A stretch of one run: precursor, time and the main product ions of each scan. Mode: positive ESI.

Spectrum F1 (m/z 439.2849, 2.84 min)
    m/z (Th)            I
     70.0223          178
     86.0569          105
     98.0227           78
    120.0473           41
    126.0225           81
    129.0700           24
    183.1241          199
    184.1273           29
    195.0890           39
    211.1221          113
    229.1344          999
    230.1375          157
    326.1948          573
    327.1974          126

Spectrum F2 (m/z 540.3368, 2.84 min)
    m/z (Th)            I
     70.0224          151
     86.0571          137
     98.0227           69
    120.0469           51
    126.0224          124
    127.0545           22
    129.0700           62
    136.0447           22
    155.0531           44
    167.0913           41
    169.1070           37
    183.1241          626
    184.1275           81
    195.0892           92
    197.1046           25
    211.1220          553
    212.1254           77
    215.1171           39
    229.1337           30
    233.1298           84
    308.1832          159
    309.1853           32
    312.1782           79
    326.1944           47
    330.1901          336
    331.1922           73
    409.2372           27
    421.2733           26
    427.2480          999
    428.2511          296
    429.2535           45
    540.3358           65

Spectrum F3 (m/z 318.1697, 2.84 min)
    m/z (Th)            I
     84.0410           47
     86.0568           42
    115.0205           38
    117.0237           43
    120.0471           80
    129.0704           90
    130.0331          202
    131.0374           23
    132.0492          506
    133.0527           48
    142.0349          124
    143.0415           29
    144.0508          347
    145.0530           39
    159.0638          999
    160.0666          106
    170.0333          210
    301.1398           41

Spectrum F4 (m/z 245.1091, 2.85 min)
    m/z (Th)            I
     70.0222          168
     86.0570           34
     91.0156           31
     98.0227          240
    103.0180          118
    105.0337           22
    111.9919           33
    120.0471          874
    121.0507           64
    125.0381           29
    126.0459           43
    131.0172           31
    137.0399           38
    153.0371          151
    154.0449          999
    155.0479           60
    172.0856          167
    173.0885           22
    217.1116           58
    245.1091           66

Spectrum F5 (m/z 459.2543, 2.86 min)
    m/z (Th)            I
     70.0223          233
     72.0382           30
     86.0569           30
     98.0227           78
    120.0470           42
    126.0222           91
    127.0539           26
    129.0701           21
    155.0527           29
    166.0591           26
    167.0909           31
    169.1065          318
    170.1097           39
    195.0889           47
    197.1044          170
    198.1072           26
    217.1122           21
    229.1339           29
    263.1215          999
    264.1247          197
    265.1271           20
    360.1807          557
    361.1838          163

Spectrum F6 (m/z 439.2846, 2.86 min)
    m/z (Th)            I
     70.0223          173
     86.0569          100
     98.0226           78
    120.0470           44
    126.0222           86
    129.0706           21
    167.0911           22
    183.1239          209
    184.1273           26
    195.0892           41
    211.1217          121
    229.1342          999
    230.1375          162
    326.1942          594
    327.1979          128

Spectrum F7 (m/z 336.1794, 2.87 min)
    m/z (Th)            I
     86.0568          160
    103.0180           36
    120.0471          999
    121.0506          105
    143.0877          128
    166.0591           34
    177.0763          181
    178.0790           21
    201.1004           21

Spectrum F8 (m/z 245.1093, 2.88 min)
    m/z (Th)            I
     70.0224          183
     86.0568           69
     91.0155           26
     98.0227          245
    103.0180          123
    105.0335           23
    111.9915           36
    120.0473          855
    121.0506           63
    125.0380           26
    126.0457           40
    131.0170           28
    137.0399           37
    148.0467           22
    153.0370          149
    154.0449          999
    155.0483           56
    172.0858          165
    217.1121           59
    245.1094           61

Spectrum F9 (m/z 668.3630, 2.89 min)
    m/z (Th)            I
     70.0222           60
    167.0544           83
    183.1243           29
    184.0831          124
    195.0527           68
    201.1000           95
    212.0810          549
    213.0834           66
    229.0984           32
    229.1343          999
    230.1375          144
    244.1101           37
    264.1169           33
    309.1329           69
    326.1590           62
    343.1859           74
    377.2089           24
    423.2166           42
    440.2435          359
    441.2466          101

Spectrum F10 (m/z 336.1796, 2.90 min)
    m/z (Th)            I
     70.0222          199
     84.0411           62
     86.0567          390
     87.9998           28
     96.0432           35
    103.0174           47
    110.0366           76
    115.0519           22
    120.0471          999
    121.0501          114
    125.0385          105
    129.0701           52
    130.0337           30
    132.0495           22
    132.0711           20
    136.0450           23
    139.0558           28
    141.0716           83
    143.0876          262
    144.0915           27
    150.0269           31
    156.0732          184
    157.0769           21
    166.0593           81
    167.0546          219
    177.0758          100
    183.0880           26
    183.1239           43
    184.0809           81
    195.0524           62
    201.1002          275
    212.0809           85
    229.1338           86
    239.1199           57
    309.1313           49

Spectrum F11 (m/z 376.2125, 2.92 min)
    m/z (Th)            I
     70.0222          295
     72.0383           54
     84.0411           35
     86.0571          259
    103.0179           43
    110.0359           65
    120.0471          999
    121.0513           79
    129.0703           87
    130.0326           43
    132.0490          141
    132.0695           35
    143.0879           76
    144.0505           41
    146.0299          119
    159.0635          151
    166.0589           51
    169.0491           37
    169.1068           51
    170.0334           43
    171.0646           45
    176.0811           32
    183.1238          169
    185.1398           57
    187.0621           76
    188.0461          213
    189.0501           31
    211.1222           39
    216.0916           53
    217.1119          189
    219.1269           45
    229.1341          475
    230.1379           70
    245.1094           36
    263.1218          120
    279.1537           75

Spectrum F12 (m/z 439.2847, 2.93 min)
    m/z (Th)            I
     70.0222          313
     86.0569          154
     98.0229           53
    116.0367          118
    120.0473           65
    126.0221           56
    129.0701           26
    183.1239          944
    184.1275          135
    211.1218          564
    212.1248           84
    229.1341          999
    230.1372          158
    324.2142           48
    326.1942          200
    327.1980           48
    439.2850           22

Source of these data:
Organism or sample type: Paenibacillus
Acquired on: impact HD
Time: 96 h
Material: bacterial culture extract
Medium: Nutrient Broth
Study: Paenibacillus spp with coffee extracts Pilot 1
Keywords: Paenibacillus, Coffee
